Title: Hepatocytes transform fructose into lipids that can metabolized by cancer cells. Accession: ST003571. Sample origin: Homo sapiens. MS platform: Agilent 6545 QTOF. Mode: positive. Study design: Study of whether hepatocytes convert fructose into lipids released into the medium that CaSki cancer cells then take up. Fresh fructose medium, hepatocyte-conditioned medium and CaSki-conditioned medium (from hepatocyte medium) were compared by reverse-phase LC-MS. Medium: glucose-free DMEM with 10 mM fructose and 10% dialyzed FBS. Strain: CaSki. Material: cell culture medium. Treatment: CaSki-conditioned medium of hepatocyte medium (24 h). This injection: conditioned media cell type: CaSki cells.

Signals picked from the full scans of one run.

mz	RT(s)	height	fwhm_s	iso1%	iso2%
251.1	82	4.5e2	7	-	-
599.4	82	4.4e2	6	-	-
234.2	82	4.1e2	6	-	-
578.3	82	4.1e2	2	-	-
264.2	82	3.9e2	4	-	-
241.2	82	3.9e2	3	-	-
375.1	82	3.8e2	5	-	-
255.2	82	3.5e2	4	-	-
240.2	82	3.3e2	4	-	-
216.2	82	3.1e2	4	-	-
407.2	82	6.5e2	6	-	-
696.4	82	5.8e2	6	-	-
184.2	82	5.3e2	2	-	-
213.2	82	5.2e2	5	-	-
223.1	82	4.9e2	6	-	-
198.2	82	4.8e2	6	-	-
205.1	82	4.5e2	7	-	-
237.2	82	4.5e2	10	-	-
503.3	82	4.2e2	7	-	-
186.1	82	4.1e2	4	-	-
207.2	82	3.8e2	5	-	-
451.2	83	6.8e2	6	-	-
297.1	83	6.8e2	4	-	-
253.1	83	6.6e2	7	-	-
657.4	83	5.8e2	5	-	-
161.1	83	5.8e2	5	-	-
425.2	83	5.8e2	6	-	-
419.2	83	5.1e2	4	-	-
495.2	83	5.1e2	5	-	-
348.1	83	4.9e2	2	-	-
421.1	83	4.7e2	4	-	-
215.1	83	4.5e2	7	-	-
555.3	83	4.4e2	5	-	-
168.1	83	4.1e2	9	-	-
422.1	83	4.0e2	3	-	-
224.2	83	3.8e2	6	-	-
254.2	83	3.5e2	5	-	-
263.1	83	3.1e2	8	-	-
206.2	83	6.5e2	4	-	-
609.4	83	5.7e2	7	-	-
358.2	83	4.2e2	6	-	-
638.4	83	3.4e2	5	-	-
583.3	83	3.1e2	3	-	-
262.2	83	3.0e2	3	-	-
462.3	84	6.2e2	7	-	-
490.3	84	4.6e2	6	-	-
594.4	84	4.4e2	6	-	-
539.3	84	3.8e2	4	-	-
244.1	84	2.8e2	5	-	-
506.3	84	6.7e2	7	-	-
160.0	84	4.8e2	10	-	-
182.2	84	3.6e2	7	-	-
701.4	84	3.6e2	4	-	-
740.5	84	3.1e2	5	-	-
511.3	85	6.8e2	5	-	-
550.3	85	5.4e2	7	-	-
362.2	85	3.9e2	3	-	-
235.2	85	7.4e2	5	-	-
418.3	85	7.3e2	6	-	-
181.2	85	7.3e2	2	-	-
430.9	85	5.7e2	2	-	-
504.3	85	3.1e2	5	-	-
374.2	86	5.6e2	6	-	-
431.1	86	5.3e2	2	-	-
385.3	86	4.9e2	8	-	-
249.2	86	4.2e2	5	-	-
534.3	86	6.5e2	4	-	-
236.2	86	6.2e2	16	-	-
230.1	86	5.4e2	8	-	-
247.1	86	5.0e2	12	-	-
541.3	86	4.5e2	3	-	-
338.2	86	3.6e2	2	-	-
181.0	87	6.8e2	3	-	-
333.1	87	5.4e2	2	-	-
156.1	87	4.5e2	9	-	-
303.1	87	4.0e2	3	-	-
177.1	87	4.0e2	2	-	-
232.1	87	3.8e2	3	-	-
578.4	87	2.9e2	3	-	-
490.3	87	7.2e2	5	-	-
280.2	87	5.0e2	13	-	-
287.1	87	4.9e2	2	-	-
386.2	87	4.8e2	7	-	-
363.2	87	3.4e2	3	-	-
289.1	88	5.1e2	4	-	-
275.1	88	4.9e2	5	-	-
231.1	88	4.1e2	2	-	-
233.2	88	5.0e2	2	-	-
342.2	88	3.9e2	9	-	-
441.2	88	3.4e2	2	-	-
474.3	88	3.4e2	6	-	-
314.2	89	5.9e2	7	-	-
341.2	89	5.1e2	7	-	-
184.2	89	3.9e2	6	-	-
253.2	89	4.5e2	5	-	-
286.9	90	4.3e2	5	-	-
178.2	90	4.0e2	6	-	-
224.1	90	2.9e2	4	-	-
528.4	90	2.9e2	4	-	-
372.3	91	4.0e2	5	-	-
462.8	91	7.0e2	9	-	-
249.2	91	6.5e2	8	-	-
312.2	91	5.0e2	5	-	-
504.3	91	4.0e2	4	-	-
682.8	91	4.0e2	7	-	-
340.2	91	3.7e2	3	-	-
236.2	92	4.4e2	8	-	-
181.1	92	4.2e2	7	-	-
267.2	92	3.3e2	2	-	-
400.3	92	6.8e2	5	-	-
444.3	92	6.6e2	4	-	-
297.2	92	6.4e2	6	-	-
488.3	92	5.1e2	3	-	-
289.2	92	4.7e2	7	-	-
434.8	92	3.9e2	2	-	-
311.2	92	3.5e2	3	-	-
478.8	92	3.5e2	5	-	-
173.2	92	2.8e2	4	-	-
576.4	93	5.5e2	4	-	-
229.2	93	5.3e2	7	-	-
416.3	93	4.1e2	4	-	-
169.1	93	3.0e2	3	-	-
1051.7	93	7.3e2	4	68	-
660.8	93	4.1e2	10	-	-
434.9	93	4.0e2	16	-	-
167.1	94	6.6e2	10	-	-
250.2	94	4.6e2	8	-	-
456.8	94	4.4e2	8	-	-
184.2	94	3.6e2	4	-	-
356.2	95	7.1e2	7	-	-
638.8	95	5.5e2	15	-	-
287.1	95	4.6e2	4	-	-
654.8	95	4.0e2	3	-	-
193.2	95	3.3e2	3	-	-
250.2	95	4.8e2	10	-	-
216.1	95	4.0e2	10	-	-
175.1	95	3.6e2	3	-	-
320.2	95	3.2e2	3	-	-
264.2	96	6.2e2	6	-	-
280.2	96	4.1e2	4	-	-
257.2	96	3.5e2	3	-	-
528.4	96	2.6e2	2	-	-
830.7	96	2.3e2	3	-	-
167.2	96	7.2e2	8	-	-
179.1	96	6.4e2	6	-	-
238.1	96	6.3e2	5	-	-
208.1	96	5.9e2	6	-	-
203.1	96	5.5e2	5	-	-
195.2	96	4.4e2	5	-	-
468.3	96	3.9e2	4	-	-
400.3	96	3.5e2	4	-	-
670.4	96	3.5e2	3	-	-
237.1	96	3.1e2	2	-	-
610.8	96	3.0e2	6	-	-
444.3	96	2.9e2	3	-	-
207.2	97	4.1e2	5	-	-
216.2	97	2.6e2	4	-	-
349.1	97	3.8e2	2	-	-
232.1	97	3.6e2	4	-	-
632.8	97	3.6e2	6	-	-
431.2	98	6.5e2	8	-	-
220.0	98	5.8e2	5	-	-
454.2	98	5.4e2	6	-	-
211.1	98	5.1e2	11	-	-
264.2	98	4.8e2	7	-	-
848.5	98	4.1e2	19	-	-
345.2	98	3.6e2	5	-	-
892.5	98	3.4e2	10	-	-
263.2	98	3.3e2	5	-	-
1166.7	98	3.2e2	21	-	-
814.8	99	4.5e2	24	-	-
251.1	99	4.5e2	11	-	-
990.7	99	4.2e2	24	-	-
744.5	99	3.2e2	4	-	-
445.6	99	6.9e2	11	-	-
296.2	99	6.4e2	7	-	-
240.2	99	5.1e2	8	-	-
220.2	99	4.0e2	6	-	-
668.5	100	5.5e2	19	-	-
196.2	100	4.0e2	3	-	-
184.2	100	3.5e2	3	-	-
1012.7	100	2.8e2	6	-	-
446.0	101	6.0e2	13	-	-
836.8	101	3.1e2	12	-	-
792.8	102	6.8e2	31	-	-
412.9	102	4.4e2	13	-	-
227.2	102	3.9e2	4	-	-
220.1	102	6.6e2	4	-	-
195.2	102	5.4e2	9	-	-
668.0	103	5.4e2	17	-	-
468.2	103	4.4e2	9	-	-
222.1	103	3.7e2	3	-	-
209.2	104	4.7e2	12	-	-
1342.7	104	2.8e2	4	-	-
280.3	104	5.1e2	10	-	-
230.2	104	4.0e2	3	-	-
204.1	105	4.0e2	5	-	-
234.2	105	4.6e2	9	-	-
265.1	105	3.4e2	2	-	-
244.2	106	5.7e2	5	-	-
